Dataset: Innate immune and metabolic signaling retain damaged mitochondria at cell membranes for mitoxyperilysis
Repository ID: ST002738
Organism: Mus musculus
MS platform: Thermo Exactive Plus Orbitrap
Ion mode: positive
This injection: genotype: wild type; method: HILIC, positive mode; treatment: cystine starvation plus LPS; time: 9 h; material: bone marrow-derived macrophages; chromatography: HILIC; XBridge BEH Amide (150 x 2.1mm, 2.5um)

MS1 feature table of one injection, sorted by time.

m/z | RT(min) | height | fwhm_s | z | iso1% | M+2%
312.2884 | 0.12 | 1.8e6 | 9 | - | - | -
100.0391 | 0.12 | 1.4e6 | 9 | - | - | -
150.0852 | 0.12 | 5.4e5 | 9 | - | - | -
140.0577 | 0.12 | 5.1e5 | 9 | - | - | -
153.0893 | 0.12 | 3.3e5 | 9 | - | - | -
146.0921 | 0.24 | 3.3e5 | 19 | - | - | -
168.0893 | 0.40 | 2.6e5 | 12 | - | - | -
124.0764 | 0.55 | 1.3e6 | 23 | - | - | -
73.0759 | 0.59 | 2.7e6 | 9 | - | - | -
171.1236 | 0.59 | 3.5e5 | 12 | - | - | -
123.0665 | 0.74 | 3.3e5 | 30 | - | - | -
73.0759 | 0.78 | 2.4e6 | 9 | - | - | -
102.0660 | 0.78 | 1.4e6 | 16 | - | - | -
169.1080 | 0.78 | 1.4e6 | 25 | - | - | -
127.0975 | 0.78 | 1.1e6 | 11 | - | - | -
199.1563 | 0.78 | 8.0e5 | 9 | - | - | -
109.0758 | 0.78 | 6.2e5 | 55 | - | - | -
146.0921 | 0.78 | 5.2e5 | 28 | - | - | -
130.0973 | 0.78 | 4.6e5 | 23 | - | - | -
99.0663 | 0.78 | 4.5e5 | 18 | - | - | -
183.1237 | 0.78 | 4.3e5 | 39 | - | - | -
113.0820 | 0.78 | 4.2e5 | 9 | - | - | -
258.1689 | 0.78 | 4.1e5 | 9 | - | - | -
210.1344 | 0.78 | 4.0e5 | 16 | - | - | -
157.1081 | 0.78 | 3.6e5 | 16 | - | - | -
257.1500 | 0.78 | 3.4e5 | 14 | - | - | -
129.0768 | 0.78 | 2.9e5 | 14 | - | - | -
284.1608 | 0.78 | 2.5e5 | 11 | - | - | -
311.1714 | 0.78 | 2.4e5 | 34 | - | - | -
259.2047 | 0.86 | 2.6e5 | 309 | - | - | -
109.0633 | 0.97 | 2.9e5 | 50 | - | - | -
133.0631 | 0.97 | 2.2e5 | 59 | - | - | -
124.0505 | 1.09 | 1.3e6 | 27 | - | - | -
245.1892 | 1.09 | 3.2e5 | 291 | - | - | -
313.2918 | 1.12 | 3.9e5 | 43 | - | - | -
123.0660 | 1.12 | 3.2e5 | 23 | - | - | -
124.0764 | 1.16 | 1.2e6 | 32 | - | - | -
243.1735 | 1.31 | 5.4e5 | 465 | - | - | -
433.3298 | 1.31 | 2.3e5 | 239 | - | - | -
174.0896 | 1.35 | 2.7e5 | 80 | - | - | -
136.0504 | 1.35 | 2.1e5 | 227 | - | - | -
111.0789 | 1.43 | 2.6e6 | 161 | - | - | -
124.1229 | 1.43 | 5.4e5 | 25 | - | - | -
123.1148 | 1.43 | 3.1e5 | 111 | - | - | -
83.0364 | 1.43 | 2.7e5 | 218 | - | - | -
82.0719 | 1.43 | 2.6e5 | 111 | - | - | -
136.0759 | 1.43 | 2.6e5 | 43 | - | - | -
100.0629 | 1.46 | 3.1e6 | 232 | - | - | -
72.0681 | 1.46 | 1.9e6 | 225 | - | - | -
99.0789 | 1.46 | 8.8e5 | 225 | - | - | -
109.0395 | 1.46 | 3.6e5 | 188 | - | - | -
99.0681 | 1.46 | 2.3e5 | 221 | - | - | -
73.0759 | 1.50 | 2.5e6 | 9 | - | - | -
420.3174 | 1.50 | 2.5e5 | 230 | - | - | -
189.0880 | 1.50 | 2.1e5 | 20 | - | - | -
230.1141 | 1.50 | 2.1e5 | 104 | - | - | -
124.0765 | 1.54 | 1.4e6 | 23 | - | - | -
111.0663 | 1.54 | 6.2e5 | 211 | - | - | -
123.0666 | 1.54 | 4.1e5 | 50 | - | - | -
326.2677 | 1.54 | 3.2e5 | 239 | - | - | -
169.0841 | 1.54 | 2.9e5 | 98 | - | - | -
82.0330 | 1.58 | 2.2e5 | 25 | - | - | -
127.0975 | 1.62 | 8.0e5 | 18 | - | - | -
193.1192 | 1.62 | 3.8e5 | 32 | - | - | -
222.0979 | 1.62 | 2.7e5 | 82 | - | - | -
214.1082 | 1.62 | 2.6e5 | 48 | - | - | -
166.1335 | 1.62 | 2.2e5 | 18 | - | - | -
312.2885 | 1.65 | 1.7e6 | 43 | - | - | -
272.1608 | 1.65 | 3.9e5 | 23 | - | - | -
109.0633 | 1.65 | 3.9e5 | 179 | - | - | -
200.0927 | 1.65 | 3.5e5 | 55 | - | - | -
284.1607 | 1.65 | 3.0e5 | 34 | - | - | -
147.0663 | 1.65 | 3.0e5 | 111 | - | - | -
241.1188 | 1.65 | 2.8e5 | 50 | - | - | -
282.1451 | 1.65 | 2.3e5 | 88 | - | - | -
205.1079 | 1.65 | 2.3e5 | 134 | - | - | -
236.1134 | 1.65 | 2.2e5 | 27 | - | - | -
263.1241 | 1.65 | 2.2e5 | 16 | - | - | -
297.1558 | 1.65 | 2.2e5 | 36 | - | - | -
124.0505 | 1.69 | 1.4e6 | 29 | - | - | -
133.0632 | 1.69 | 2.7e5 | 79 | - | - | -
168.0894 | 1.73 | 4.3e5 | 71 | - | - | -
96.0680 | 1.73 | 4.1e5 | 243 | - | - | -
224.0772 | 1.73 | 2.8e5 | 181 | - | - | -
271.2047 | 1.73 | 2.4e5 | 250 | - | - | -
112.0504 | 1.77 | 2.1e6 | 257 | - | - | -
163.0737 | 1.77 | 2.6e5 | 100 | - | - | -
92.0367 | 1.77 | 2.2e5 | 207 | - | - | -
174.0896 | 1.84 | 3.0e5 | 32 | - | - | -
124.0722 | 1.84 | 2.6e5 | 88 | - | - | -
124.0764 | 1.88 | 1.5e6 | 23 | - | - | -
108.0554 | 1.88 | 6.6e5 | 220 | - | - | -
153.0894 | 1.88 | 6.4e5 | 164 | - | - | -
61.0479 | 1.88 | 4.2e5 | 241 | - | - | -
111.0187 | 1.88 | 2.2e5 | 140 | - | - | -
177.1131 | 1.92 | 2.4e6 | 9 | 1 | 7 | -
269.2466 | 1.92 | 2.1e6 | 241 | - | - | -
152.0452 | 1.92 | 2.0e6 | 225 | - | - | -
204.1239 | 1.92 | 1.9e6 | 14 | - | - | -
206.1032 | 1.92 | 1.6e6 | 134 | 1 | 9 | -
298.2810 | 1.92 | 1.5e6 | 232 | 1 | 12 | -
219.1347 | 1.92 | 1.5e6 | 9 | - | - | -
206.1395 | 1.92 | 1.4e6 | 11 | - | - | -
140.1180 | 1.92 | 1.3e6 | 9 | - | - | -
152.1179 | 1.92 | 1.1e6 | 9 | - | - | -
140.0578 | 1.92 | 1.1e6 | 227 | - | - | -
180.1240 | 1.92 | 1.0e6 | 14 | - | - | -
218.1394 | 1.92 | 9.7e5 | 9 | - | - | -
152.0928 | 1.92 | 9.5e5 | 11 | - | - | -
152.0816 | 1.92 | 9.5e5 | 202 | - | - | -
155.0924 | 1.92 | 9.3e5 | 29 | - | - | -
203.1035 | 1.92 | 9.1e5 | 9 | - | - | -
233.1502 | 1.92 | 9.0e5 | 9 | - | - | -
245.1500 | 1.92 | 8.9e5 | 9 | - | - | -
93.0446 | 1.92 | 8.6e5 | 159 | - | - | -
216.1238 | 1.92 | 8.3e5 | 9 | - | - | -
194.1396 | 1.92 | 8.3e5 | 9 | - | - | -
197.1029 | 1.92 | 8.3e5 | 223 | - | - | -
141.0768 | 1.92 | 8.1e5 | 91 | - | - | -
205.1191 | 1.92 | 7.9e5 | 9 | - | - | -
188.0927 | 1.92 | 7.9e5 | 147 | - | - | -
191.1288 | 1.92 | 7.8e5 | 9 | - | - | -
139.0612 | 1.92 | 7.6e5 | 159 | - | - | -
111.0551 | 1.92 | 7.5e5 | 232 | - | - | -
125.0707 | 1.92 | 7.5e5 | 234 | - | - | -
125.1070 | 1.92 | 7.2e5 | 9 | - | - | -
258.1452 | 1.92 | 6.3e5 | 11 | - | - | -
270.1449 | 1.92 | 6.0e5 | 9 | - | - | -
272.1608 | 1.92 | 5.9e5 | 9 | - | - | -
181.1443 | 1.92 | 5.4e5 | 9 | - | - | -
259.1655 | 1.92 | 4.9e5 | 11 | - | - | -
191.1035 | 1.92 | 4.8e5 | 9 | - | - | -
244.1296 | 1.92 | 4.8e5 | 23 | - | - | -
123.0665 | 1.92 | 4.7e5 | 16 | - | - | -
193.1444 | 1.92 | 4.7e5 | 9 | - | - | -
257.1500 | 1.92 | 4.5e5 | 14 | - | - | -
193.1193 | 1.92 | 4.5e5 | 11 | - | - | -
232.1549 | 1.92 | 4.2e5 | 9 | - | - | -
123.0911 | 1.92 | 4.1e5 | 11 | - | - | -
230.1393 | 1.92 | 3.9e5 | 11 | - | - | -
177.1024 | 1.92 | 3.7e5 | 148 | - | - | -
249.1450 | 1.92 | 3.4e5 | 27 | - | - | -
221.1140 | 1.92 | 3.4e5 | 11 | - | - | -
207.1348 | 1.92 | 3.4e5 | 14 | - | - | -
227.1034 | 1.92 | 3.4e5 | 9 | - | - | -
191.0923 | 1.92 | 3.3e5 | 86 | - | - | -
140.0928 | 1.92 | 3.3e5 | 23 | - | - | -
221.1502 | 1.92 | 3.3e5 | 11 | - | - | -
207.1235 | 1.92 | 3.2e5 | 25 | - | - | -
209.1391 | 1.92 | 3.2e5 | 95 | - | - | -
67.0417 | 1.92 | 2.9e5 | 220 | - | - | -
255.1344 | 1.92 | 2.7e5 | 66 | - | - | -
285.1560 | 1.92 | 2.7e5 | 25 | - | - | -
268.1296 | 1.92 | 2.5e5 | 50 | - | - | -
154.1084 | 1.92 | 2.5e5 | 11 | - | - | -
242.1141 | 1.92 | 2.4e5 | 63 | - | - | -
259.1292 | 1.92 | 2.4e5 | 52 | - | - | -
151.1056 | 1.92 | 2.4e5 | 43 | - | - | -
121.0759 | 1.92 | 2.3e5 | 54 | - | - | -
122.0586 | 1.92 | 2.1e5 | 195 | - | - | -
309.1559 | 1.92 | 2.1e5 | 23 | - | - | -
136.0823 | 1.96 | 1.7e6 | 225 | - | - | -
169.0716 | 1.96 | 3.3e5 | 164 | - | - | -
255.1735 | 1.96 | 2.3e5 | 177 | - | - | -
137.0945 | 1.99 | 2.6e6 | 241 | - | - | -
126.0870 | 1.99 | 3.2e5 | 111 | - | - | -
124.1014 | 1.99 | 2.6e5 | 52 | - | - | -
263.2360 | 2.03 | 2.5e5 | 177 | - | - | -
149.0945 | 2.07 | 1.9e6 | 225 | - | - | -
138.0660 | 2.07 | 1.7e6 | 239 | - | - | -
124.0764 | 2.07 | 1.6e6 | 118 | - | - | -
83.0238 | 2.07 | 4.1e5 | 207 | - | - | -
125.0342 | 2.07 | 2.3e5 | 145 | - | - | -
111.0915 | 2.11 | 2.7e6 | 13 | - | - | -
142.0973 | 2.11 | 2.6e6 | 234 | - | - | -
168.0958 | 2.11 | 2.2e6 | 218 | - | - | -
166.0972 | 2.11 | 1.5e6 | 227 | - | - | -
113.0707 | 2.11 | 1.4e6 | 295 | - | - | -
124.0505 | 2.11 | 1.4e6 | 16 | - | - | -
95.0602 | 2.11 | 1.3e6 | 255 | - | - | -
69.0447 | 2.11 | 8.8e5 | 252 | - | - | -
229.1190 | 2.11 | 7.8e5 | 13 | - | - | -
72.0443 | 2.11 | 7.4e5 | 225 | - | - | -
203.1116 | 2.11 | 6.2e5 | 218 | - | - | -
126.0933 | 2.11 | 5.4e5 | 227 | - | - | -
97.0633 | 2.11 | 4.9e5 | 130 | - | - | -
123.0665 | 2.11 | 4.7e5 | 16 | - | - | -
168.0895 | 2.11 | 4.4e5 | 56 | - | - | -
162.0897 | 2.11 | 4.2e5 | 232 | - | - | -
220.1551 | 2.11 | 4.2e5 | 25 | - | - | -
113.0663 | 2.11 | 3.7e5 | 161 | - | - | -
166.1165 | 2.11 | 3.3e5 | 29 | - | - | -
82.0417 | 2.11 | 2.9e5 | 223 | - | - | -
129.0656 | 2.11 | 2.3e5 | 214 | - | - | -
139.0976 | 2.14 | 3.0e6 | 47 | - | - | -
73.0759 | 2.14 | 2.6e6 | 11 | - | - | -
154.0972 | 2.14 | 1.8e6 | 202 | 1 | 8 | -
99.0915 | 2.14 | 1.8e6 | 11 | - | - | -
102.0660 | 2.14 | 1.4e6 | 11 | - | - | -
87.0551 | 2.14 | 1.3e6 | 79 | - | - | -
243.1345 | 2.14 | 1.3e6 | 188 | - | - | -
114.1024 | 2.14 | 1.1e6 | 11 | - | - | -
128.1179 | 2.14 | 9.8e5 | 13 | - | - | -
96.0554 | 2.14 | 9.7e5 | 236 | - | - | -
127.0975 | 2.14 | 8.8e5 | 13 | - | - | -
114.0660 | 2.14 | 8.2e5 | 143 | - | - | -
144.0765 | 2.14 | 7.5e5 | 132 | - | - | -
183.0873 | 2.14 | 7.3e5 | 191 | - | - | -
70.0651 | 2.14 | 5.9e5 | 131 | - | - | -
71.0603 | 2.14 | 5.8e5 | 72 | - | - | -
99.0663 | 2.14 | 5.5e5 | 11 | - | - | -
116.0816 | 2.14 | 5.3e5 | 11 | - | - | -
88.0504 | 2.14 | 4.9e5 | 9 | - | - | -
86.0711 | 2.14 | 4.8e5 | 11 | - | - | -
113.0820 | 2.14 | 4.6e5 | 11 | - | - | -
158.0921 | 2.14 | 4.5e5 | 159 | - | - | -
124.1236 | 2.14 | 4.2e5 | 36 | - | - | -
247.1657 | 2.14 | 3.8e5 | 13 | - | - | -
150.0659 | 2.14 | 3.8e5 | 157 | - | - | -
113.1071 | 2.14 | 3.7e5 | 11 | - | - | -
235.1294 | 2.14 | 3.6e5 | 11 | - | - | -
209.1028 | 2.14 | 2.7e5 | 106 | - | - | -
143.0925 | 2.14 | 2.2e5 | 32 | - | - | -
103.0500 | 2.14 | 2.2e5 | 27 | - | - | -
68.0367 | 2.18 | 2.7e5 | 223 | - | - | -
156.0765 | 2.22 | 2.0e6 | 232 | - | - | -
123.0436 | 2.22 | 2.4e5 | 16 | - | - | -
193.0717 | 2.22 | 2.3e5 | 186 | - | - | -
177.0768 | 2.22 | 2.2e5 | 170 | - | - | -
83.0494 | 2.26 | 7.7e5 | 230 | - | - | -
166.0608 | 2.26 | 4.4e5 | 200 | - | - | -
147.0788 | 2.29 | 7.0e5 | 116 | - | - | -
136.0759 | 2.29 | 2.5e5 | 45 | - | - | -
95.0557 | 2.33 | 6.2e5 | 134 | - | - | -
126.0852 | 2.33 | 4.7e5 | 218 | - | - | -
123.0664 | 2.33 | 3.4e5 | 9 | - | - | -
123.0665 | 2.48 | 4.3e5 | 18 | - | - | -
218.1143 | 2.48 | 2.7e5 | 25 | - | - | -
151.0612 | 2.48 | 2.3e5 | 91 | - | - | -
82.0327 | 2.52 | 2.7e5 | 75 | - | - | -
167.1117 | 2.52 | 2.7e5 | 218 | - | - | -
164.1009 | 2.56 | 8.9e5 | 234 | - | - | -
118.0609 | 2.56 | 2.1e5 | 186 | - | - | -
174.0896 | 2.71 | 2.1e5 | 45 | - | - | -
111.0915 | 2.90 | 3.0e6 | 29 | - | - | -
100.0867 | 2.90 | 1.5e6 | 41 | - | - | -
114.1024 | 2.90 | 1.1e6 | 14 | - | - | -
128.1180 | 2.90 | 9.9e5 | 29 | - | - | -
123.0666 | 2.90 | 5.0e5 | 23 | - | - | -
98.0792 | 2.90 | 3.9e5 | 36 | - | - | -
89.0708 | 2.90 | 2.6e5 | 20 | - | - | -
73.0759 | 2.94 | 2.1e6 | 14 | - | - | -
86.0711 | 2.94 | 5.7e5 | 18 | - | - | -
113.1071 | 2.94 | 3.6e5 | 38 | - | - | -
164.0815 | 2.94 | 2.5e5 | 145 | - | - | -
142.0609 | 2.97 | 1.3e6 | 187 | - | - | -
109.0759 | 2.97 | 8.4e5 | 125 | - | - | -
99.0664 | 2.97 | 3.9e5 | 38 | - | - | -
181.0716 | 2.97 | 2.8e5 | 182 | - | - | -
141.0656 | 3.16 | 2.7e5 | 211 | - | - | -
124.0505 | 3.20 | 1.3e6 | 41 | - | - | -
368.1592 | 3.20 | 3.1e5 | 14 | - | - | -
225.1340 | 3.20 | 2.4e5 | 79 | - | - | -
210.0981 | 3.20 | 2.1e5 | 66 | - | - | -
251.0695 | 3.24 | 2.4e6 | 18 | 1 | 17 | -
397.1380 | 3.24 | 2.0e6 | 18 | 1 | 21 | -
331.0928 | 3.24 | 1.8e6 | 18 | 1 | 27 | -
367.1639 | 3.24 | 1.8e6 | 18 | 1 | 18 | -
147.0802 | 3.24 | 1.7e6 | 18 | 1 | 12 | -
350.1373 | 3.24 | 1.4e6 | 14 | 1 | 14 | -
358.1272 | 3.24 | 1.0e6 | 18 | 1 | 26 | -
409.1745 | 3.24 | 7.3e5 | 18 | 1 | 28 | -
634.2411 | 3.24 | 6.2e5 | 11 | - | - | -
354.1687 | 3.24 | 6.1e5 | 18 | - | - | -
204.0651 | 3.24 | 5.5e5 | 14 | - | - | -
307.0954 | 3.24 | 5.2e5 | 16 | - | - | -
71.0365 | 3.24 | 4.9e5 | 14 | - | - | -
639.1965 | 3.24 | 4.0e5 | 9 | - | - | -
150.0790 | 3.24 | 3.2e5 | 181 | - | - | -
448.1854 | 3.24 | 2.9e5 | 18 | - | - | -
102.0377 | 3.24 | 2.8e5 | 170 | - | - | -
406.1747 | 3.24 | 2.5e5 | 16 | - | - | -
82.0329 | 3.24 | 2.2e5 | 63 | - | - | -
160.0739 | 3.24 | 2.1e5 | 63 | - | - | -
121.0283 | 3.28 | 4.9e5 | 16 | - | - | -
129.0697 | 3.28 | 3.9e5 | 14 | - | - | -
208.0951 | 3.28 | 2.3e5 | 38 | - | - | -
133.0632 | 3.43 | 2.5e5 | 75 | - | - | -
247.2412 | 3.43 | 2.2e5 | 239 | - | - | -
124.1226 | 3.50 | 4.3e5 | 45 | - | - | -
108.0635 | 3.50 | 2.7e5 | 213 | - | - | -
123.1149 | 3.50 | 2.7e5 | 84 | - | - | -
312.2885 | 3.54 | 1.2e6 | 34 | 1 | 21 | -
593.1561 | 3.54 | 5.0e5 | 11 | - | - | -
355.0685 | 3.54 | 3.1e5 | 11 | - | - | -
763.5135 | 3.58 | 1.0e6 | 14 | 1 | 61 | -
721.5036 | 3.58 | 9.5e5 | 14 | 1 | 41 | -
685.4324 | 3.58 | 7.2e5 | 9 | - | - | -
681.4165 | 3.58 | 5.8e5 | 14 | - | - | -
647.4563 | 3.58 | 5.5e5 | 23 | 1 | 40 | -
72.0807 | 3.58 | 2.3e5 | 16 | - | - | -
123.0434 | 3.61 | 2.1e5 | 43 | - | - | -
150.1023 | 3.65 | 3.1e6 | 20 | 1 | 9 | 33
181.1080 | 3.65 | 2.7e6 | 193 | - | - | -
204.1240 | 3.65 | 2.6e6 | 11 | - | - | -
169.1081 | 3.65 | 2.5e6 | 14 | - | - | -
164.0929 | 3.65 | 2.3e6 | 9 | - | - | -
73.0759 | 3.65 | 2.2e6 | 14 | - | - | -
217.1191 | 3.65 | 2.1e6 | 9 | - | - | -
126.0659 | 3.65 | 2.0e6 | 232 | - | - | -
231.1346 | 3.65 | 1.9e6 | 9 | - | - | -
206.1396 | 3.65 | 1.9e6 | 11 | - | - | -
167.1288 | 3.65 | 1.8e6 | 14 | - | - | -
175.0975 | 3.65 | 1.8e6 | 68 | - | - | -
179.1288 | 3.65 | 1.7e6 | 11 | - | - | -
219.1347 | 3.65 | 1.5e6 | 9 | - | - | -
127.0976 | 3.65 | 1.5e6 | 11 | - | - | -
180.1241 | 3.65 | 1.4e6 | 11 | - | - | -
140.1180 | 3.65 | 1.3e6 | 14 | - | - | -
102.0660 | 3.65 | 1.3e6 | 16 | - | - | -
216.1239 | 3.65 | 1.3e6 | 11 | - | - | -
128.1180 | 3.65 | 1.3e6 | 14 | - | - | -
114.1024 | 3.65 | 1.3e6 | 14 | - | - | -
194.1034 | 3.65 | 1.3e6 | 11 | - | - | -
208.1189 | 3.65 | 1.3e6 | 14 | - | - | -
152.0928 | 3.65 | 1.2e6 | 11 | - | - | -
220.1187 | 3.65 | 1.2e6 | 181 | - | - | -
152.1180 | 3.65 | 1.2e6 | 14 | - | - | -
233.1503 | 3.65 | 1.2e6 | 14 | - | - | -
189.1132 | 3.65 | 1.2e6 | 14 | - | - | -
205.1192 | 3.65 | 1.2e6 | 11 | - | - | -
229.1190 | 3.65 | 1.2e6 | 11 | - | - | -
155.0925 | 3.65 | 1.1e6 | 16 | - | - | -
153.0768 | 3.65 | 1.1e6 | 57 | - | - | -
191.1288 | 3.65 | 1.0e6 | 11 | - | - | -
164.1180 | 3.65 | 1.0e6 | 11 | - | - | -
109.0759 | 3.65 | 1.0e6 | 50 | - | - | -
218.1395 | 3.65 | 9.9e5 | 11 | - | - | -
148.0867 | 3.65 | 9.9e5 | 70 | - | - | -
245.1502 | 3.65 | 9.7e5 | 11 | - | - | -
203.1036 | 3.65 | 9.7e5 | 9 | - | - | -
258.1453 | 3.65 | 9.4e5 | 9 | - | - | -
194.1397 | 3.65 | 9.4e5 | 14 | - | - | -
193.1081 | 3.65 | 8.9e5 | 11 | - | - | -
162.1023 | 3.65 | 8.3e5 | 16 | - | - | -
270.1452 | 3.65 | 7.3e5 | 14 | - | - | -
183.1238 | 3.65 | 7.3e5 | 14 | - | - | -
127.0863 | 3.65 | 7.3e5 | 11 | - | - | -
195.1238 | 3.65 | 7.3e5 | 11 | - | - | -
199.1564 | 3.65 | 7.2e5 | 20 | - | - | -
123.0666 | 3.65 | 7.0e5 | 25 | - | - | -
191.1036 | 3.65 | 6.9e5 | 11 | - | - | -
256.1298 | 3.65 | 6.8e5 | 14 | - | - | -
246.1454 | 3.65 | 6.8e5 | 11 | - | - | -
222.1344 | 3.65 | 6.8e5 | 20 | - | - | -
220.1551 | 3.65 | 6.6e5 | 11 | - | - | -
135.0663 | 3.65 | 6.6e5 | 30 | - | - | -
230.1394 | 3.65 | 6.6e5 | 25 | - | - | -
260.1610 | 3.65 | 6.4e5 | 9 | - | - | -
297.1560 | 3.65 | 6.4e5 | 16 | - | - | -
150.0773 | 3.65 | 6.3e5 | 9 | - | - | -
272.1609 | 3.65 | 6.3e5 | 14 | - | - | -
257.1501 | 3.65 | 6.2e5 | 25 | - | - | -
235.1295 | 3.65 | 6.2e5 | 11 | - | - | -
193.1193 | 3.65 | 6.1e5 | 27 | - | - | -
244.1297 | 3.65 | 6.0e5 | 20 | - | - | -
233.1139 | 3.65 | 5.9e5 | 11 | - | - | -
182.1034 | 3.65 | 5.6e5 | 11 | - | - | -
170.0921 | 3.65 | 5.5e5 | 9 | - | - | -
196.1190 | 3.65 | 5.5e5 | 41 | - | - | -
284.1608 | 3.65 | 5.4e5 | 23 | - | - | -
168.1128 | 3.65 | 5.4e5 | 23 | - | - | -
241.1189 | 3.65 | 5.3e5 | 11 | - | - | -
203.1288 | 3.65 | 5.3e5 | 16 | - | - | -
249.1450 | 3.65 | 5.3e5 | 27 | - | - | -
101.1072 | 3.65 | 5.3e5 | 34 | - | - | -
215.1035 | 3.65 | 5.1e5 | 9 | - | - | -
156.1129 | 3.65 | 5.1e5 | 18 | - | - | -
195.0874 | 3.65 | 5.0e5 | 14 | - | - | -
214.1082 | 3.65 | 5.0e5 | 9 | - | - | -
181.1444 | 3.65 | 4.9e5 | 34 | - | - | -
130.0973 | 3.65 | 4.7e5 | 34 | - | - | -
261.1450 | 3.65 | 4.7e5 | 18 | - | - | -
259.1656 | 3.65 | 4.6e5 | 14 | - | - | -
207.1236 | 3.65 | 4.6e5 | 25 | - | - | -
234.1342 | 3.65 | 4.5e5 | 27 | - | - | -
185.1031 | 3.65 | 4.4e5 | 25 | - | - | -
127.0612 | 3.65 | 4.4e5 | 32 | - | - | -
245.1137 | 3.65 | 4.4e5 | 18 | - | - | -
208.1553 | 3.65 | 4.4e5 | 25 | - | - | -
193.1445 | 3.65 | 4.3e5 | 25 | - | - | -
218.1143 | 3.65 | 4.3e5 | 39 | - | - | -
187.0975 | 3.65 | 4.2e5 | 16 | - | - | -
182.0921 | 3.65 | 4.2e5 | 89 | - | - | -
180.0876 | 3.65 | 4.2e5 | 89 | - | - | -
224.1137 | 3.65 | 4.1e5 | 14 | - | - | -
221.1504 | 3.65 | 4.0e5 | 25 | - | - | -
154.1085 | 3.65 | 4.0e5 | 18 | - | - | -
184.1077 | 3.65 | 4.0e5 | 18 | - | - | -
113.0820 | 3.65 | 3.9e5 | 36 | - | - | -
